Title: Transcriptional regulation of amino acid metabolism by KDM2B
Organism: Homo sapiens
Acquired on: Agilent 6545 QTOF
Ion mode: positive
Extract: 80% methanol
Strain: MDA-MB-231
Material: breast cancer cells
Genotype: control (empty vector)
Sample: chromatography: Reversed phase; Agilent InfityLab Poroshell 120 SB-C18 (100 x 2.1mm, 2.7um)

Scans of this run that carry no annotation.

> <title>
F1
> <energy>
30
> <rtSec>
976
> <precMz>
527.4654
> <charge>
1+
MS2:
122.9932, 52
138.9881, 121
141.0038, 125
156.9992, 554
171.0134, 80
172.9924, 82
181.0705, 135
197.0672, 97
237.1340, 63
375.2743, 102
377.2894, 1000
378.2923, 117
391.3046, 71
433.3571, 282

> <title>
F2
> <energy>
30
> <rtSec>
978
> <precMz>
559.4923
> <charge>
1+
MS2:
138.9884, 67
141.0039, 42
156.9992, 192
181.0704, 106
197.0648, 81
237.1342, 82
375.2734, 63
377.2892, 1000
378.2920, 139
391.3056, 72
393.2870, 43
433.3565, 772
434.3595, 124
489.4182, 119

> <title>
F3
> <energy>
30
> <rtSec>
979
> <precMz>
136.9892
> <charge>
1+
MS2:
55.9080, 189
70.0257, 1000
81.0707, 279
91.0552, 201
95.0863, 277
121.0897, 221

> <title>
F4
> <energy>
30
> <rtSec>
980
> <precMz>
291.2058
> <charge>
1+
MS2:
57.0709, 29
69.0707, 20
71.0864, 23
83.0862, 16
85.1018, 15
95.0863, 13
97.1017, 14
109.1014, 14
111.1166, 12
121.0291, 18
123.1167, 13
219.1749, 1000
220.1783, 85
242.2483, 12

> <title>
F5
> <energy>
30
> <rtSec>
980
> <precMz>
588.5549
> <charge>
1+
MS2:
57.0709, 244
195.0524, 120
199.0450, 288
216.9634, 364
223.1173, 127
255.1083, 250
347.2820, 967
348.2791, 151
363.2761, 582
364.2768, 159
403.3442, 516
419.3400, 1000
420.3357, 109
475.4015, 207

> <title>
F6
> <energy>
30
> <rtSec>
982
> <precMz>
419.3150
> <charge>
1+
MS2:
57.0709, 450
69.9492, 21
71.0863, 1000
72.0898, 30
85.1018, 569
86.1053, 22
107.0490, 24
127.1479, 16
149.0233, 776
150.0271, 38
167.0334, 35

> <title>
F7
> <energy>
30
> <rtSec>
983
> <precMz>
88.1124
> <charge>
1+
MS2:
55.0552, 40
56.0502, 36
60.0818, 41
68.0504, 27
70.0657, 1000
72.0638, 20
72.9988, 43

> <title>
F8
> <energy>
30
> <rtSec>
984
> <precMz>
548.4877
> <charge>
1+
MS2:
57.0710, 51
107.0492, 51
199.0450, 116
345.2650, 67
361.2604, 64
363.2764, 1000
364.2767, 128
377.2913, 63
379.2682, 137
417.3190, 67
419.3403, 527
420.3359, 86
435.3283, 65
475.4013, 60

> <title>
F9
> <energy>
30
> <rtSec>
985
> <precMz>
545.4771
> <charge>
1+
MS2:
138.9884, 63
156.9993, 229
181.0705, 99
197.0649, 90
237.1345, 74
363.2760, 106
375.2737, 68
377.2893, 1000
378.2921, 127
391.3063, 80
393.2872, 65
433.3565, 740
434.3595, 110
489.4183, 104

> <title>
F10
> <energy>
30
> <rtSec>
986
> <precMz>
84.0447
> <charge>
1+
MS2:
55.0552, 262
56.0503, 201
84.0455, 1000

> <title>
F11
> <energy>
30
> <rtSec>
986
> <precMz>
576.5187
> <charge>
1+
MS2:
57.0709, 717
95.0854, 786
97.0654, 613
109.1014, 708
123.0804, 738
164.8176, 552
219.8752, 690
232.2518, 605
455.2620, 1000
456.2586, 609
543.5527, 921
576.5186, 794

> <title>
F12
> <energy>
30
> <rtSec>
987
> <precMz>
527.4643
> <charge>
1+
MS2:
122.9932, 57
138.9884, 149
141.0040, 106
156.9993, 589
171.0135, 83
172.9926, 89
181.0704, 151
197.0649, 113
237.1342, 64
375.2742, 118
377.2893, 1000
378.2919, 140
391.3063, 80
433.3566, 307

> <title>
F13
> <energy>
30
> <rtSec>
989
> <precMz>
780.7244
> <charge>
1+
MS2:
57.0710, 388
71.0863, 489
75.0270, 255
85.1018, 345
96.9956, 493
117.0737, 384
122.0266, 269
138.0222, 1000
180.1745, 223
226.1799, 242
354.3184, 258
410.3819, 232
566.5298, 651
578.5718, 214

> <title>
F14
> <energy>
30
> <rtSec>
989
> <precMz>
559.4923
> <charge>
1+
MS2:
138.9883, 70
156.9992, 193
181.0704, 113
197.0648, 79
237.1343, 79
375.2735, 69
377.2892, 1000
378.2917, 149
391.3055, 66
393.2871, 47
431.3346, 43
433.3564, 776
434.3592, 122
489.4181, 124

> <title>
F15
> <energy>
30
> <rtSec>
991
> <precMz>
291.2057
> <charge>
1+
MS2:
57.0709, 31
71.0863, 14
81.0707, 10
107.0859, 11
109.1014, 16
111.1177, 11
123.1167, 14
169.0850, 23
219.1749, 1000
220.1780, 60
242.2483, 14
249.1848, 25

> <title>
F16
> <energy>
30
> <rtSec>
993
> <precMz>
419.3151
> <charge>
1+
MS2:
57.0709, 471
71.0863, 1000
72.0900, 27
85.1018, 553
86.1053, 14
107.0494, 25
127.1476, 18
149.0233, 868
150.0273, 31
167.0334, 28

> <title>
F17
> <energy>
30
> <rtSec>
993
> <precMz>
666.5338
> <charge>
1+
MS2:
57.0709, 180
69.9723, 165
243.0156, 174
283.0872, 321
299.0810, 218
407.2462, 337
423.2441, 132
463.3100, 1000
464.3157, 192
479.2997, 588
480.3055, 130
519.3690, 571
535.3693, 194
575.4337, 407

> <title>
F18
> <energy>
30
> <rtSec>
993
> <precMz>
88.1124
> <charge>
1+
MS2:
55.0552, 54
60.0818, 87
68.0504, 20
69.9479, 83
70.0657, 1000
72.9988, 74

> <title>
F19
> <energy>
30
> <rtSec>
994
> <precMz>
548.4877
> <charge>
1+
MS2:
57.0709, 57
181.0339, 52
199.0456, 120
345.2655, 67
361.2616, 78
363.2763, 1000
364.2766, 119
377.2908, 72
379.2679, 138
417.3187, 62
419.3400, 548
420.3432, 75
435.3356, 64
475.4014, 57

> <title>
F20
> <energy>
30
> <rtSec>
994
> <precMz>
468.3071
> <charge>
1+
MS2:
57.0710, 102
58.0660, 105
71.0864, 92
85.1018, 47
86.0971, 104
95.0160, 48
104.1079, 724
117.0739, 56
133.0678, 57
184.0723, 1000
210.1853, 93
299.2774, 67
317.2872, 71
450.3004, 71

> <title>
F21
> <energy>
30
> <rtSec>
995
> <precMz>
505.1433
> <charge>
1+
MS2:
121.0291, 1000
122.0315, 30
123.0247, 228
156.9975, 76
171.0135, 25
377.2898, 35
378.2919, 76
379.2922, 25
393.2867, 52
408.2994, 23
409.1066, 29
411.0991, 398
412.1037, 62
505.1399, 698

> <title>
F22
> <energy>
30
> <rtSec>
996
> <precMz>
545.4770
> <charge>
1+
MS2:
138.9884, 75
156.9974, 206
181.0704, 97
197.0650, 86
237.1344, 73
363.2760, 97
375.2743, 73
377.2893, 1000
378.2921, 123
391.3055, 59
393.2874, 53
433.3566, 742
434.3510, 117
489.4180, 109

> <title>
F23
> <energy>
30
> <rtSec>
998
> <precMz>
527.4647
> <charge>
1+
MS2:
138.9884, 159
141.0039, 120
156.9992, 578
171.0134, 78
172.9926, 105
181.0703, 138
197.0648, 104
237.1342, 58
375.2735, 110
377.2891, 1000
378.2916, 132
391.3057, 87
393.2875, 49
433.3567, 303

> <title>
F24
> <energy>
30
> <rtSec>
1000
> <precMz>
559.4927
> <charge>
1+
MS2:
122.9933, 43
138.9885, 93
156.9975, 148
181.0705, 102
197.0650, 68
237.1344, 76
375.2740, 70
377.2892, 1000
378.2921, 137
391.3052, 51
415.3445, 49
433.3565, 749
434.3593, 124
489.4182, 108

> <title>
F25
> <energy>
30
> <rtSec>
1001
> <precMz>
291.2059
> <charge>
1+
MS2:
57.0708, 33
69.0707, 14
71.0863, 12
95.0854, 13
109.1014, 17
121.0291, 19
122.0815, 13
127.0759, 15
169.0871, 20
179.1062, 25
219.1750, 1000
220.1787, 68
242.2483, 25
249.1848, 13

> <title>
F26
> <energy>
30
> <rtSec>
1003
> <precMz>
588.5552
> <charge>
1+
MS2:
57.0710, 227
195.0498, 121
199.0452, 380
216.9664, 307
255.1088, 320
257.0321, 142
347.2831, 1000
348.2790, 134
363.2766, 638
403.3459, 409
419.3407, 861
420.3357, 139
435.3315, 122
475.4024, 225

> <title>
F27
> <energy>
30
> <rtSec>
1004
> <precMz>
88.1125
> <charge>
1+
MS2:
55.0552, 116
60.0818, 59
68.0499, 25
69.0707, 24
70.0657, 1000
71.0692, 28
72.9988, 56

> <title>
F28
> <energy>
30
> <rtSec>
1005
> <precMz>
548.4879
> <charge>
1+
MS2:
57.0709, 59
181.0338, 58
199.0453, 105
345.2654, 74
361.2607, 76
363.2763, 1000
364.2765, 128
377.2903, 61
379.2679, 126
417.3188, 71
419.3400, 553
420.3437, 71
435.3268, 61
475.4013, 69

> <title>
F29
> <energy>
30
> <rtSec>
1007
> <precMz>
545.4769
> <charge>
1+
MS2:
138.9871, 75
156.9977, 218
181.0706, 102
197.0650, 84
237.1347, 75
363.2765, 98
375.2746, 73
377.2894, 1000
378.2923, 130
391.3060, 62
393.2875, 56
433.3568, 711
434.3509, 107
489.4183, 98

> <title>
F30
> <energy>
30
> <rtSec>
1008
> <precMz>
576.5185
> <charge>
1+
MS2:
57.0705, 1000
71.0863, 755
72.0667, 379
81.0700, 428
89.0597, 391
109.1014, 650
133.0866, 540
199.0450, 389
221.9900, 330
315.7059, 414
391.3054, 758
433.3484, 453
465.3778, 392
576.5186, 402

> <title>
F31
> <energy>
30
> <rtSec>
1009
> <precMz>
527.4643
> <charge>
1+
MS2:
122.9931, 51
138.9884, 135
141.0041, 126
156.9993, 567
171.0135, 80
172.9926, 88
181.0705, 144
197.0649, 101
237.1341, 55
375.2738, 106
377.2894, 1000
378.2918, 119
391.3060, 81
433.3569, 300

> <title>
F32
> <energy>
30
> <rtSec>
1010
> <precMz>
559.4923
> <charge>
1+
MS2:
138.9869, 93
156.9975, 147
181.0705, 101
197.0649, 66
237.1344, 82
375.2741, 69
377.2893, 1000
378.2920, 143
391.3055, 55
393.2869, 42
415.3447, 45
433.3566, 727
434.3506, 128
489.4181, 108

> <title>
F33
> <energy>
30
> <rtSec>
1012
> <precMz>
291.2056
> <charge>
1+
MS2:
57.0705, 29
58.0660, 16
71.0863, 11
81.0707, 14
83.0862, 17
85.1018, 12
109.1014, 20
121.0291, 20
123.0804, 12
169.0871, 24
219.1749, 1000
220.1791, 70
242.2483, 24
249.1885, 12

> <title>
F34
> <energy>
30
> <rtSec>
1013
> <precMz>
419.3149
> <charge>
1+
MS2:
57.0709, 459
58.0743, 12
71.0863, 1000
72.0900, 21
85.1018, 546
86.1053, 17
107.0492, 35
127.1479, 14
149.0233, 910
150.0276, 37
167.0336, 23

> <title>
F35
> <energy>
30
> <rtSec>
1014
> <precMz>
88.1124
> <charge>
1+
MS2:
55.0552, 156
56.0586, 24
60.0818, 52
68.0504, 31
70.0657, 1000
72.9988, 35

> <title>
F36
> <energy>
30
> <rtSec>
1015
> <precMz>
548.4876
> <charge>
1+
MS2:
57.0708, 56
181.0339, 53
199.0449, 134
345.2654, 86
361.2617, 82
363.2764, 1000
364.2765, 117
377.2899, 57
379.2683, 136
401.3242, 64
417.3170, 53
419.3406, 491
420.3369, 81
435.3364, 57

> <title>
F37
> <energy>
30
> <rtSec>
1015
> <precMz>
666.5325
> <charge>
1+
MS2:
57.0710, 172
227.0211, 147
243.0153, 193
283.0829, 321
299.0801, 250
407.2456, 311
423.2431, 161
463.3098, 1000
464.3140, 210
479.2998, 599
519.3693, 637
520.3713, 141
535.3689, 221
575.4338, 342

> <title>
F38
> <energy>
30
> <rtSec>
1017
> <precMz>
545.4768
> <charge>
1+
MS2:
138.9885, 92
156.9976, 194
181.0705, 107
197.0650, 87
237.1348, 70
363.2762, 103
375.2739, 75
377.2893, 1000
378.2920, 125
391.3059, 54
393.2881, 54
433.3566, 693
434.3596, 113
489.4182, 103

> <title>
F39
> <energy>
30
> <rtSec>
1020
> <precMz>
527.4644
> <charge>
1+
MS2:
122.9933, 55
138.9884, 141
141.0040, 122
156.9993, 565
171.0134, 76
172.9926, 90
181.0704, 133
197.0649, 108
237.1344, 54
375.2741, 108
377.2894, 1000
378.2922, 121
391.3056, 78
433.3566, 291

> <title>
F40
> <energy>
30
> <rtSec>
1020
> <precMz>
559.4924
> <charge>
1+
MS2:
122.9934, 57
138.9885, 110
156.9975, 123
181.0706, 99
197.0649, 65
237.1344, 78
375.2735, 63
377.2892, 1000
378.2919, 136
391.3050, 53
415.3446, 60
433.3564, 712
434.3591, 117
489.4182, 107

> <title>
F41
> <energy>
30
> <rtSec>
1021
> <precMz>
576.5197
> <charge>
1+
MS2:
57.0709, 841
69.0707, 384
71.0863, 701
83.0862, 401
85.1018, 574
95.0863, 708
97.1017, 524
109.1014, 565
133.1011, 402
391.3054, 1000
433.3569, 498
447.3692, 383
455.2620, 484
489.4184, 399

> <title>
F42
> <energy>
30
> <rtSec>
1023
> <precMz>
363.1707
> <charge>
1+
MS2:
57.0710, 12
71.0864, 16
153.0706, 16
181.0706, 21
197.0651, 20
233.0358, 11
235.1181, 18
237.1345, 74
251.0456, 1000
252.0481, 62
253.1292, 32
293.1982, 32

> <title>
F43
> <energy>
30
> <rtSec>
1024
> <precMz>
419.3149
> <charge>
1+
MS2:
57.0709, 482
71.0863, 1000
72.0898, 28
85.1018, 579
86.1050, 20
107.0490, 33
127.1479, 16
149.0232, 804
150.0271, 32
167.0352, 12

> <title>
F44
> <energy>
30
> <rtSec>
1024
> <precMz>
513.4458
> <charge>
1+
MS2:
57.0709, 327
71.0863, 193
85.1018, 131
158.9781, 104
174.9732, 332
195.0497, 203
199.0449, 293
219.1740, 132
344.2889, 121
345.2600, 106
363.2755, 1000
377.2885, 137
379.2721, 116
400.3507, 144

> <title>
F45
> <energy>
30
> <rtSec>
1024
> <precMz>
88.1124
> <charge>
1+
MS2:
55.0552, 239
56.0502, 30
60.0818, 68
68.0504, 25
70.0662, 1000
71.0692, 35
72.0446, 21
72.9988, 55

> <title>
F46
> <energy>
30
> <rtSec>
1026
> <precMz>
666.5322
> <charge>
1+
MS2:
57.0709, 169
243.0189, 186
283.0870, 353
299.0801, 217
407.2461, 278
423.2451, 156
463.3095, 1000
464.3135, 233
479.3095, 613
480.3076, 135
519.3686, 553
520.3693, 164
535.3665, 228
575.4329, 370

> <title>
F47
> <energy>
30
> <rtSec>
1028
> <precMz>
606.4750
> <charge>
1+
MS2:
57.0710, 131
200.9712, 643
214.9862, 141
216.9666, 1000
230.9813, 217
234.9743, 183
241.0376, 168
257.0321, 700
258.0314, 147
273.0261, 122
437.2594, 791
438.2591, 139
453.2522, 134
493.3214, 117

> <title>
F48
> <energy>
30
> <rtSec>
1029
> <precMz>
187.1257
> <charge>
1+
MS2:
83.0863, 141
88.0223, 992
90.9037, 59
109.1014, 107
116.9527, 124
117.9594, 68
118.9671, 67
119.9755, 126
122.9303, 297
140.9405, 251
142.0694, 73
163.9639, 57
172.9927, 52
187.1251, 1000

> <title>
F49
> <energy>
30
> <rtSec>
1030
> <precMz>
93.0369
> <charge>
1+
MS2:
53.0394, 429
61.0293, 991
70.8781, 1000
79.0217, 615
91.0552, 683

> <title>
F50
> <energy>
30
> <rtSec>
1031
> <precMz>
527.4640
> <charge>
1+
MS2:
122.9931, 53
138.9883, 150
141.0039, 121
156.9992, 575
171.0134, 81
172.9924, 86
181.0703, 140
197.0673, 112
237.1341, 56
375.2736, 119
377.2889, 1000
378.2917, 127
391.3052, 87
433.3561, 291

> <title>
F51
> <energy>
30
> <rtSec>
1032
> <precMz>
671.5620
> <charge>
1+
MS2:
57.0709, 321
71.0863, 171
227.0210, 144
241.0374, 142
267.0889, 518
283.0826, 632
323.1506, 254
339.1482, 385
355.1417, 197
407.2455, 792
463.3098, 1000
464.3134, 179
479.2990, 406
519.3687, 283

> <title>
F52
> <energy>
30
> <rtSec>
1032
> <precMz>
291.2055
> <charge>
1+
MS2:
57.0709, 28
71.0863, 16
85.1018, 15
95.0863, 20
109.1014, 29
121.0291, 30
122.0815, 19
123.0804, 16
169.0850, 45
170.0883, 15
219.1748, 1000
220.1778, 65
242.2483, 24
249.1848, 14

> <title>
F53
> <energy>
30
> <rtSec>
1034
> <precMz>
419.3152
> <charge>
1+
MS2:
57.0709, 444
71.0863, 883
72.0899, 23
85.1018, 479
86.1053, 18
107.0491, 38
127.1479, 13
149.0233, 1000
150.0273, 47
167.0332, 22
307.1070, 13

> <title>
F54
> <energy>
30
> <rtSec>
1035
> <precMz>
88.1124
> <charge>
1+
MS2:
55.0552, 276
60.0818, 66
68.0504, 21
70.0657, 1000
71.0692, 22
72.9988, 33

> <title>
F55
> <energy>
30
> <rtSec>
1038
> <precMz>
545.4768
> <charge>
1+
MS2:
122.9933, 66
138.9884, 126
156.9975, 150
181.0704, 93
197.0649, 78
237.1344, 86
363.2760, 95
375.2729, 77
377.2892, 1000
378.2924, 125
415.3448, 71
433.3564, 656
434.3591, 109
489.4182, 81

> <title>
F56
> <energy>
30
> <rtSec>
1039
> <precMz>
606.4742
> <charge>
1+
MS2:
200.9711, 593
201.9695, 116
214.9856, 146
216.9667, 1000
230.9812, 185
234.9748, 167
241.0374, 199
257.0320, 740
258.0320, 133
273.0274, 140
279.0908, 130
437.2594, 770
438.2605, 184
453.2515, 138

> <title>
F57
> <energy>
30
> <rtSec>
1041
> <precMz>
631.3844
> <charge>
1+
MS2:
57.0709, 156
254.9802, 119
283.0829, 129
293.0310, 104
295.0505, 109
311.0432, 100
407.2455, 345
433.1863, 1000
434.1877, 160
451.1995, 308
463.3095, 478
465.2162, 129
479.3001, 199
489.2549, 257

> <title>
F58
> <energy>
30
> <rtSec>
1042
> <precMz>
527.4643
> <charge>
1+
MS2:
122.9933, 64
138.9883, 184
141.0040, 112
156.9992, 521
171.0134, 62
172.9925, 75
181.0703, 141
197.0648, 104
237.1344, 53
375.2742, 106
377.2892, 1000
378.2920, 125
391.3058, 74
433.3565, 286

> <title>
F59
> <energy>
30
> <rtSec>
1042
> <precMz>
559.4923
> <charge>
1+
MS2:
122.9921, 75
138.9870, 127
156.9976, 115
181.0706, 99
197.0651, 72
237.1344, 78
359.2772, 61
375.2740, 74
377.2894, 1000
378.2922, 150
415.3452, 74
433.3568, 710
434.3509, 120
489.4182, 113

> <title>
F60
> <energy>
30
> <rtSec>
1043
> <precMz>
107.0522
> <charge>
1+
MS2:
79.0550, 174
80.0503, 119
93.0375, 1000
100.0628, 116
107.0489, 905

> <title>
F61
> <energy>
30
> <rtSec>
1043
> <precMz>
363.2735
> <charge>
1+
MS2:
57.0710, 162
71.0864, 51
109.0323, 87
181.0705, 188
197.0649, 186
235.1179, 166
237.1345, 625
251.0456, 1000
252.0479, 66
253.1296, 251
275.1823, 46
293.1984, 273
299.2762, 58
307.1072, 368

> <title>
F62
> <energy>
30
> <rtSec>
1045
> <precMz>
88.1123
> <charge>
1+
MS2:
55.0552, 363
56.0582, 43
60.0818, 51
68.0504, 36
70.0657, 1000

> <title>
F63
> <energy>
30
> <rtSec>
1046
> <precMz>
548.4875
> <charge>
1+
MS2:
57.0709, 77
181.0357, 72
199.0449, 142
345.2653, 99
361.2612, 94
363.2764, 1000
364.2768, 124
379.2684, 149
401.3244, 69
417.3182, 64
419.3405, 539
420.3357, 80
435.3284, 75
475.4020, 66

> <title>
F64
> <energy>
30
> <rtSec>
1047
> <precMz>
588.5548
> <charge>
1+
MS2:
57.0708, 265
199.0447, 323
200.9706, 196
216.9664, 469
255.1076, 294
257.0320, 147
347.2822, 1000
348.2794, 133
363.2763, 631
403.3448, 404
419.3404, 870
420.3369, 167
475.4018, 186
476.1887, 228

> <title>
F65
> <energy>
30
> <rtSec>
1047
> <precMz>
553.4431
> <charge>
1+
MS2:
57.0708, 203
201.0059, 1000
205.0004, 236
215.0215, 296
219.0177, 992
229.0355, 198
233.0316, 218
243.0543, 408
247.0461, 284
261.0649, 309
283.2814, 191
297.2980, 220
367.2763, 267
553.4460, 480

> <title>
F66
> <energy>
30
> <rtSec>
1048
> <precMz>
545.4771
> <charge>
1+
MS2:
122.9933, 58
138.9885, 116
156.9975, 148
181.0704, 86
197.0648, 79
237.1343, 69
363.2761, 99
375.2740, 82
377.2893, 1000
378.2919, 136
415.3445, 67
433.3566, 727
434.3589, 114
489.4181, 97

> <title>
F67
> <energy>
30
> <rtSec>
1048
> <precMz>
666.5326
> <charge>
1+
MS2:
57.0709, 161
227.0237, 132
243.0185, 176
283.0868, 345
299.0796, 244
407.2448, 332
423.2427, 163
463.3085, 1000
464.3125, 219
479.3084, 599
519.3672, 551
520.3796, 127
535.3649, 207
575.4310, 359

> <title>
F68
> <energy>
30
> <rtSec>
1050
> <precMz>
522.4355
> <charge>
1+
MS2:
57.0710, 68
69.0708, 51
71.0864, 69
83.0863, 49
85.1019, 41
95.0864, 43
97.1019, 37
109.1011, 37
156.9994, 211
172.9927, 123
184.0723, 1000
213.0616, 141
229.0554, 42
409.2786, 123

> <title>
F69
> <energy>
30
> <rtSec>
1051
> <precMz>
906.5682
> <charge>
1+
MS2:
71.0864, 49
149.0595, 110
163.1111, 94
205.1230, 139
219.1748, 349
295.1163, 84
415.1747, 47
443.1728, 1000
444.1738, 129
499.2278, 214
555.2928, 221
563.2322, 200
591.2261, 233
611.3569, 47

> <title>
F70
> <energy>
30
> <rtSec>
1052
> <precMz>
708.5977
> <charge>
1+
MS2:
57.0710, 102
269.0865, 116
409.2401, 162
411.2582, 344
464.3118, 114
465.3110, 225
467.3176, 1000
468.3254, 249
481.3413, 104
521.3719, 332
523.3879, 528
524.3875, 107
672.5676, 157
673.5707, 111

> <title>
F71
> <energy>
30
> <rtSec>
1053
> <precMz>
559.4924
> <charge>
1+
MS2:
122.9933, 71
138.9885, 124
156.9975, 123
181.0705, 110
197.0649, 65
237.1345, 83
359.2763, 52
375.2737, 68
377.2892, 1000
378.2919, 139
415.3446, 79
433.3564, 753
434.3594, 117
489.4180, 113

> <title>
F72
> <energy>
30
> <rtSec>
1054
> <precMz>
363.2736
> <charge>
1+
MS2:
57.0708, 84
109.0321, 125
179.0562, 62
181.0704, 319
197.0650, 238
219.1229, 81
235.1175, 212
237.1345, 1000
238.1341, 79
251.0455, 201
253.1296, 432
275.1837, 73
293.1981, 421
299.2769, 64

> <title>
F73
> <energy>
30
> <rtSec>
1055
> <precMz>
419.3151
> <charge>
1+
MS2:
57.0709, 370
71.0863, 705
72.0899, 16
85.1018, 392
86.1053, 11
107.0491, 44
149.0233, 1000
150.0275, 46
167.0331, 11

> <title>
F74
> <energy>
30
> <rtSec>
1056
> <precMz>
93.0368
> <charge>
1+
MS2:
53.0394, 474
61.0293, 1000
79.0217, 565
91.0552, 824
93.0367, 662

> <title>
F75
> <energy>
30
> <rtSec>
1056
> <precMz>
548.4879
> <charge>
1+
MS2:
57.0709, 68
107.0492, 64
181.0360, 62
199.0450, 126
345.2661, 80
361.2615, 85
363.2764, 1000
364.2767, 120
377.2909, 78
379.2687, 151
401.3247, 72
417.3180, 71
419.3404, 521
435.3279, 65

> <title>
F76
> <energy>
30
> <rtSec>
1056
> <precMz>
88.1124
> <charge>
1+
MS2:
55.0552, 530
56.0586, 47
60.0818, 62
68.0504, 25
70.0657, 1000
71.0692, 23
72.9988, 35

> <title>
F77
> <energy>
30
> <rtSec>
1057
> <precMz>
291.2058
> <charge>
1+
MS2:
57.0705, 25
69.0707, 23
71.0863, 30
95.0863, 26
109.1014, 33
121.0291, 50
123.1167, 24
161.0599, 29
169.0850, 38
197.0650, 19
205.1703, 18
219.1746, 1000
220.1786, 45
242.2483, 28

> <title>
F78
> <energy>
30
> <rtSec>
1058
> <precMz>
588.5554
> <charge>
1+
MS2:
57.0710, 231
199.0451, 380
200.9713, 186
216.9637, 517
255.1079, 333
257.0320, 162
347.2827, 1000
348.2797, 134
363.2767, 682
403.3450, 425
419.3409, 980
420.3375, 164
437.2602, 198
475.4037, 233

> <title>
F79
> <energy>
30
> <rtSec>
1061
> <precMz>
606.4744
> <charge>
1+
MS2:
57.0710, 118
198.9540, 117
200.9711, 589
214.9862, 146
216.9637, 1000
230.9816, 193
234.9750, 168
241.0370, 188
257.0321, 732
258.0317, 112
273.0271, 140
437.2596, 739
438.2587, 147
453.2516, 124

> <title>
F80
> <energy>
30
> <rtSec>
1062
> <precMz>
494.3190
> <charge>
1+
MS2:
57.0706, 115
74.0973, 52
171.0137, 78
185.0305, 23
253.0417, 174
309.1075, 647
310.1100, 56
365.1688, 1000
366.1702, 120
397.1940, 34
421.2289, 84
423.2932, 90
424.2957, 45
437.3124, 35

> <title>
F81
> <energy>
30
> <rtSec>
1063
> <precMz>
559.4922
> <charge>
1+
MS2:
122.9932, 72
138.9884, 118
156.9992, 109
181.0704, 103
197.0648, 66
237.1343, 80
375.2731, 67
377.2890, 1000
378.2917, 141
391.3050, 53
415.3448, 75
433.3562, 748
434.3590, 121
489.4179, 114

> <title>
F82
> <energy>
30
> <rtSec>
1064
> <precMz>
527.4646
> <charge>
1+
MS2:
89.0605, 215
122.9934, 91
133.0865, 149
138.9884, 216
141.0039, 111
156.9992, 484
172.9925, 61
181.0703, 127
197.0648, 104
375.2734, 109
377.2889, 1000
378.2916, 130
391.3050, 67
433.3560, 298

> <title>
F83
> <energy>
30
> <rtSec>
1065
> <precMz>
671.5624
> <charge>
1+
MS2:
57.0692, 158
227.0228, 143
241.0389, 161
267.0907, 524
283.0844, 625
323.1516, 238
339.1491, 315
355.1422, 203
407.2455, 741
463.3084, 1000
464.3130, 194
479.3076, 379
519.3766, 267
671.5678, 270

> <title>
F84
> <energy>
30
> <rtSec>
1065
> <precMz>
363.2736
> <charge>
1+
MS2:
57.0709, 70
71.0864, 61
109.0325, 100
181.0705, 338
197.0652, 264
219.1229, 72
235.1180, 207
237.1346, 1000
238.1345, 79
251.0457, 75
253.1296, 463
275.1837, 90
293.1985, 390
299.2774, 71

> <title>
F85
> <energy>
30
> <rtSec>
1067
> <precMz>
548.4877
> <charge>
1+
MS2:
57.0710, 71
107.0492, 70
149.0595, 63
181.0358, 79
199.0449, 140
345.2652, 103
361.2614, 85
363.2764, 1000
364.2769, 120
377.2903, 62
379.2687, 164
419.3405, 515
420.3370, 81
435.3291, 61

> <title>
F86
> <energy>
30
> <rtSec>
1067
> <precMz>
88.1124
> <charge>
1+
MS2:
55.0552, 536
56.0586, 58
59.0502, 24
60.0817, 63
68.0504, 26
70.0657, 1000
71.0692, 37
72.9988, 41

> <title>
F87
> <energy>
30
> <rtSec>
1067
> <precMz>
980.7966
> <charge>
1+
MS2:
71.0863, 221
85.1017, 191
284.9712, 175
302.9841, 224
325.0424, 193
341.0334, 462
359.0457, 347
381.1073, 206
521.2593, 389
537.2521, 280
555.2665, 312
577.3222, 1000
578.3239, 216
773.5490, 400

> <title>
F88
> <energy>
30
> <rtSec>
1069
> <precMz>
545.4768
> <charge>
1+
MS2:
122.9923, 75
138.9873, 125
156.9978, 143
181.0706, 109
197.0652, 94
237.1346, 74
363.2759, 96
375.2739, 83
377.2893, 1000
378.2920, 136
415.3451, 71
433.3565, 729
434.3584, 112
489.4179, 94

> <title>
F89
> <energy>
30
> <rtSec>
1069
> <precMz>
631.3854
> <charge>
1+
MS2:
57.0710, 172
71.0863, 110
254.9807, 131
267.0889, 115
283.0829, 179
311.0439, 123
407.2461, 415
433.1868, 1000
434.1877, 150
451.1991, 259
463.3099, 497
465.2176, 118
479.2998, 221
489.2545, 220

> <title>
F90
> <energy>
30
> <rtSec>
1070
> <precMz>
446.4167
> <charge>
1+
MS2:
55.0552, 607
57.0710, 616
71.0864, 520
77.0063, 123
85.1018, 474
95.0161, 147
98.9911, 250
139.0582, 127
149.0232, 1000
153.0040, 114
155.0200, 197
156.9974, 176
171.0135, 567
407.3015, 111

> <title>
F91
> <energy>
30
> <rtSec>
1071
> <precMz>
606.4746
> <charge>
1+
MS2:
200.9710, 682
214.9855, 149
216.9666, 1000
230.9812, 189
234.9743, 205
239.0227, 122
241.0369, 211
257.0319, 783
273.0272, 168
279.0914, 119
437.2594, 774
438.2578, 129
453.2516, 154
495.2638, 137
